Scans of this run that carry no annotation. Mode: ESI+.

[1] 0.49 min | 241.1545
241.155	100
196.095	13
170.093	11
152.077	5
136.076	8
128.108	8
124.087	6
109.081	6
98.098	5

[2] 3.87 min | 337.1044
335.154	100
313.141	39
291.128	11
277.098	20
251.080	30
233.069	17
207.054	33
183.079	16
161.065	24
139.053	15

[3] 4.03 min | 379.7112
357.165	27
347.167	26
277.097	23
251.082	23
207.055	30
194.094	100
161.063	23
133.085	26
99.045	26
89.061	41

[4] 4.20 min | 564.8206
437.235	25
393.211	37
349.185	32
305.159	26
261.132	20
217.105	22
177.114	21
155.071	25
133.087	100
89.061	49

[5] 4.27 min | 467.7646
437.233	31
435.219	35
393.208	36
391.197	32
349.185	32
305.157	38
177.114	41
133.087	100
99.045	38
89.062	88

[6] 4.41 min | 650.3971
525.291	20
481.264	31
437.237	32
393.210	24
349.185	20
305.157	16
177.113	37
155.071	18
133.086	100
89.061	52

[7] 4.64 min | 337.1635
337.163	100
331.167	2
249.115	2
219.104	3
149.015	2

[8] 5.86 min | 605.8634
393.216	5
331.177	4
261.130	4
243.125	5
177.115	5
172.144	9
171.139	100
133.087	10
127.111	5
89.061	6

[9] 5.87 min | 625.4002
623.036	26
622.034	100
558.023	4
540.010	11
477.993	4
475.997	3
171.140	4

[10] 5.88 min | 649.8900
393.211	4
287.152	6
261.133	5
177.112	6
172.144	11
171.139	100
155.069	7
133.087	19
127.114	8
89.061	7

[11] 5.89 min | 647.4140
393.217	4
331.182	5
199.100	4
177.115	4
172.142	9
171.140	100
133.088	16
127.113	7
89.061	11
87.049	4

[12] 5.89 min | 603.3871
393.213	3
331.179	3
287.148	4
177.114	7
172.141	7
171.139	100
155.070	4
133.086	13
127.113	7
89.062	5

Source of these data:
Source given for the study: food metagenome
Instrument: maXis
Preparation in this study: Standard ethanol extraction; C18 reversed-phase UHPLC; Bruker maXis Impact Q-TOF, positive polarity data-dependent MS/MS.
Sample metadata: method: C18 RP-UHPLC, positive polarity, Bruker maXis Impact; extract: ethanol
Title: GFOP - Food - Plate5 meat
Accession: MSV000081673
